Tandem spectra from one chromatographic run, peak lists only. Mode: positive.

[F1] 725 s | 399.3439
strong (>30%): 399.3436
medium (5-30%): 291.1963
weak (<5%): 96.0908 98.0738 120.0141 125.0352 149.1396 153.0878 160.0605 160.1139 173.1500 179.0837 183.1194 193.1755 208.0609 226.1840 236.1484 254.1212 271.0011 277.1805 285.1338 293.0347 311.2146 333.1899 336.2734 337.2668 343.2586 352.1414

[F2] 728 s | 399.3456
strong (>30%): 399.3451
medium (5-30%): 121.1088 336.2672
weak (<5%): 110.0769 123.0505 123.0886 126.1036 132.1147 137.0794 168.1164 189.0978 208.0555 208.1152 209.1005 210.0398 210.1016 223.1359 231.0547 236.1538 268.0288 291.1927 293.0453 299.1920 311.0310 311.1887 326.0957 337.2555 397.3213

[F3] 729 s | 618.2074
strong (>30%): 478.0323 540.0566 558.0641
medium (5-30%): 126.0017 273.0420 287.9767 289.9675 326.0892 331.9850 332.9711 351.9954 353.9902 360.1010 392.0164 394.0095 395.9975 412.0307 414.0282 414.0755 416.0166 456.0275 458.1908 462.1896 476.0392 546.2122 572.2027 616.5402 618.2015

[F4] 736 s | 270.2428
strong (>30%): 225.1820 226.1710
medium (5-30%): 111.0336 112.0842 126.1023 135.0959 140.1198 141.1070 141.1224 142.1101 161.1149 167.1402 168.1177 169.1202 178.1478 180.1531 183.1110 190.1138 207.1629 208.1770 210.1350 217.1378 225.1464 230.1393 233.0823 270.2416
weak (<5%): 146.0926 204.1665

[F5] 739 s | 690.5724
strong (>30%): 549.5388 550.5410
medium (5-30%): 121.1114 135.1289 237.2424 239.2612 311.2901 313.3036 551.5544
weak (<5%): 136.1292 137.1476 149.1404 151.1619 162.0496 176.0774 209.0948 219.2284 220.2297 221.2452 227.1514 238.2418 280.2886 282.3081 283.3058 311.1559 371.1641 687.3715 687.4952

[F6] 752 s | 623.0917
strong (>30%): 540.0569 623.0905
medium (5-30%): 331.9851 351.9966 392.0136 394.0069 414.0135 416.0110 456.0271 476.0349 478.0325 541.0604 558.0643
weak (<5%): 245.9612 247.9501 249.0096 269.9663 287.9727 289.9695 329.9833 353.9862 373.9981 412.0234 458.0200 479.0411 560.0732

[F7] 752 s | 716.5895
strong (>30%): 575.5575 576.5569
medium (5-30%): 237.2411 265.2770 339.3203 572.5395 577.5668
weak (<5%): 97.1027 107.0978 120.9758 137.0667 219.2343 241.1652 259.0823 266.2897 280.2902 300.0132 311.2728 336.2493 501.2774 507.0598 550.5345 571.5299 573.5246 575.4921 577.3780 578.5795 713.6195

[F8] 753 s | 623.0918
strong (>30%): 478.0333 540.0569 623.0894
medium (5-30%): 126.0046 267.9617 289.9695 291.9640 329.9861 331.9811 351.9962 374.0040 394.0125 414.0178 416.0103 456.0261 476.0341 479.0302 541.0596 558.0694
weak (<5%): 247.9542 269.9688 290.9568 309.9881 333.9865 392.0165 458.0259 559.0694 621.4627

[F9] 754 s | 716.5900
strong (>30%): 575.5579 576.5649
medium (5-30%): 135.1286 164.0261 237.2409 265.2780 311.2873 550.5398 572.5342 577.5596 578.5789
weak (<5%): 95.0908 99.0872 141.1383 146.0148 150.1480 151.1584 163.1166 169.0184 205.2138 244.1890 295.0633 317.0284 376.3514 409.4091 454.3102 581.3748 714.4293

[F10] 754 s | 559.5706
strong (>30%): 559.5699
weak (<5%): 100.0861 101.0778 124.1004 127.1356 133.0126 147.1308 159.0825 168.1145 208.1237 211.0388 211.1071 225.0944 229.0972 234.0357 281.1459 299.1162 301.1797 318.6714 357.0966 380.3445 501.2903 501.4456 515.3889 517.3054 533.1179 556.6313 557.4567

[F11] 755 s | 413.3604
strong (>30%): 413.3613
medium (5-30%): 98.0724 99.0514 123.0504 123.9470 158.9939 179.0799 180.0624 209.0997 209.1197 223.1252 235.0570 237.1384 237.2452 247.2617 251.1516 255.1575 285.1450 295.0103 323.2155 325.0686 344.1942 344.2504 352.2207 353.3729 410.4281 411.4142
weak (<5%): 194.0045

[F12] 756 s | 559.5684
strong (>30%): 559.5681
medium (5-30%): 557.4606
weak (<5%): 95.0914 189.1089 191.0433 210.0979 215.0094 215.2246 229.0256 238.1289 245.1451 251.1143 264.1415 277.2027 285.1525 287.0629 295.0955 299.0825 307.0372 309.1985 313.1558 347.1671 356.1158 376.3921 428.1804 441.1619 517.2597 542.5745

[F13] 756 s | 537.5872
strong (>30%): 282.3053
medium (5-30%): 281.3247 283.3072 299.3333 300.3379
weak (<5%): 109.0377 135.0540 136.0716 201.0712 219.0771 221.1411 233.1174 267.9671 283.0511 284.3124 287.0790 308.3128 310.3442 381.3221 424.2113 436.3455 439.2050 461.3127 462.3146 463.3347 499.3269 535.3577 537.5865

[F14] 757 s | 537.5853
strong (>30%): 282.3052
medium (5-30%): 281.3177 283.3047 299.3327
weak (<5%): 163.1071 174.0111 176.0994 182.2041 191.1162 283.0513 284.3078 285.0667 295.1718 300.0850 300.3322 317.1916 335.2487 355.1080 359.1670 388.2337 390.2165 409.2860 461.3089 462.3234 485.3492 487.3636 499.3223 520.2036

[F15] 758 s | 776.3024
strong (>30%): 223.0847 299.0893 355.1046 356.1044 359.0631 371.1404
medium (5-30%): 167.0674 225.0680 226.0613 267.0282 269.0043 281.0739 285.0341 287.0365 297.1187 300.0891 304.0457 341.0463 357.1002 360.0674 361.0575 372.1449 373.1327 429.1334 430.1394 431.1261 445.1618 503.1508

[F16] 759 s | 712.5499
strong (>30%): 575.5554
medium (5-30%): 120.9769 146.0077 151.1615 164.0247 182.0354 209.0972 223.1897 231.0371 237.2413 239.2615 265.2708 283.3079 317.0336 353.1864 368.2281 372.1932 439.0709 549.5104 549.5413 550.5411 551.3862 571.5220 572.5211 669.5109 670.5153 710.6426 712.5590

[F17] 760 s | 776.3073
strong (>30%): 299.0912 355.1025 356.1049 359.0597
medium (5-30%): 149.0598 167.0750 223.0878 224.0910 225.0662 226.0663 239.1196 285.0382 286.0326 297.1156 300.0938 357.1059 358.1007 360.0560 361.0659 371.1404 372.1461 373.1333 415.0681 429.1275 430.1319 445.1604 446.1613 503.1551

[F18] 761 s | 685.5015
strong (>30%): 685.4972
medium (5-30%): 359.0535 420.9893 683.3400
weak (<5%): 139.0668 165.0709 181.0939 207.1262 211.1455 230.0921 277.1640 283.1858 287.1755 322.1494 327.2377 328.1961 365.1857 429.3069 513.3965 527.2289 529.4510 552.3803 591.3364 621.3901 629.6196 665.5385 682.3400 683.5082

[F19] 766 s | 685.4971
strong (>30%): 685.4976
weak (<5%): 139.0997 153.1031 209.1305 232.0382 253.0581 264.0963 275.1894 292.3210 307.2250 313.9713 327.1165 355.2348 369.2325 384.1830 441.2501 487.2309 497.3124 504.4157 517.3030 552.3945 553.3701 609.4500 664.5318 682.6069 683.3070 683.4485 683.5534

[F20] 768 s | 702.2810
strong (>30%): 223.0855 225.0695 285.0338 299.0887 300.0846 355.1057 356.1062 359.0607 563.5568
medium (5-30%): 167.0687 169.0728 224.0849 241.1722 283.0636 286.0247 297.1178 301.0858 303.0486 341.0619 343.0627 357.0995 360.0651 361.0623 371.1271 372.1379 373.1146 429.1338 430.1261

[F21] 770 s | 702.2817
strong (>30%): 299.0936 355.1020 356.1039 359.0653
medium (5-30%): 149.0716 167.0692 217.1318 223.0894 224.0924 225.0667 281.0734 285.0405 286.0410 297.1176 300.0936 301.0878 303.0512 357.1220 360.0647 361.0610 371.1376 373.1149 374.1045 429.1281 431.1328 445.1600 563.5640 699.3433

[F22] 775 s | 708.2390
strong (>30%): 357.1033 708.2385
medium (5-30%): 149.0589 223.0858 224.0873 225.0814 298.1158 299.0926 300.0947 301.0870 355.1092 356.0999 358.0978 359.0931 360.0622 361.0632 362.0620 371.1321 372.1335 373.1320 374.1291 431.1332 432.1270 433.1332 447.1678 448.1588 563.5690 663.5134

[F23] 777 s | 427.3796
strong (>30%): 427.3778
medium (5-30%): 121.0605 121.0771 123.0538 125.1130 132.0789 134.0487 141.1052 154.1808 173.0889 179.0912 197.0994 205.1874 209.0864 244.1254 298.1953 311.3417 315.1574 320.2895 324.1939 335.3094 380.2277 381.3185 382.2730 387.0211 405.4525 425.2633 425.2847

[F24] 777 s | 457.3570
strong (>30%): 457.3627
medium (5-30%): 111.0908 121.1098 123.0531 137.0653 148.0147 155.1280 181.0603 188.0784 192.0559 263.1660 286.1509 297.1575 297.2143 335.1894 335.2155 387.2202 399.3405 415.3975 442.1690 455.3812
weak (<5%): 116.0823 148.9789 183.0737 195.1094 195.1523 256.1158 393.1892

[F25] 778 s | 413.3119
strong (>30%): 95.0969 150.0394 189.0314 195.1190 201.0708 213.0446 217.1279 231.1037 237.1572 249.0874 250.1427 251.1129 259.2386 291.1043 301.1760 305.1075 306.2453 312.1708 318.2386 321.3063 323.2283 326.2255 351.1958 381.3307 398.1430
medium (5-30%): 240.1267 302.1780 377.3672

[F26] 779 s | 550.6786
strong (>30%): 550.6829
medium (5-30%): 123.0560 137.1110 191.1426 223.1187 225.0621 227.1399 298.3739 309.1910 388.2508 494.0474 547.4082
weak (<5%): 101.0763 179.0907 197.1071 233.0592 237.1328 250.2191 279.1809 285.0318 286.1238 289.0590 345.1707 437.2821 439.2494 457.1436 509.4219 547.4820

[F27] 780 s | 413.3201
strong (>30%): 413.3238
medium (5-30%): 123.1063 123.1267 154.1440 174.0243 179.1197 193.1707 210.1621 217.1171 223.0916 232.0799 242.1049 246.1392 249.0700 265.1296 301.1729 318.1223 321.1086 334.1657 344.2580 352.2485 353.2419 355.1572 357.2049 367.2117 368.3033 411.2362 411.3561

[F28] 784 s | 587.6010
strong (>30%): 587.6033
medium (5-30%): 95.0607 109.0901 174.0122 181.0805 182.1119 191.0815 249.2149 252.1263 259.0719 264.0363 269.0599 269.1187 309.1936 337.0968 346.1151 354.0289 450.2319 451.2972 458.2998 477.2512 490.1506 525.4594 547.1928 558.0576 584.3260 585.5385 585.6001

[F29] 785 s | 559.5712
strong (>30%): 559.5718
weak (<5%): 110.1088 120.0954 123.0896 124.0564 125.0340 167.1272 187.1249 193.1017 196.1175 209.0531 233.1965 266.0784 269.0156 269.1590 275.1365 281.1307 301.0887 309.3037 311.1717 346.1537 348.0199 348.1825 356.1824 424.3477 442.3457 492.3836 541.5743

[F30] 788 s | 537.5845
strong (>30%): 282.3051 283.3105
medium (5-30%): 132.9946 281.3233 299.3355
weak (<5%): 126.0669 177.0472 184.9848 210.1077 234.1987 255.2713 256.2755 268.2071 271.1658 283.0682 283.2206 284.2385 284.3224 311.3284 336.1864 349.2595 357.1592 365.2219 367.2142 371.1320 461.3222 462.3265 479.2664

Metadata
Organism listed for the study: Colostethus panamansis
Mass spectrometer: maXis
Medium: R2A broth
Setting: ventral skin
Extract: ethyl acetate
Study: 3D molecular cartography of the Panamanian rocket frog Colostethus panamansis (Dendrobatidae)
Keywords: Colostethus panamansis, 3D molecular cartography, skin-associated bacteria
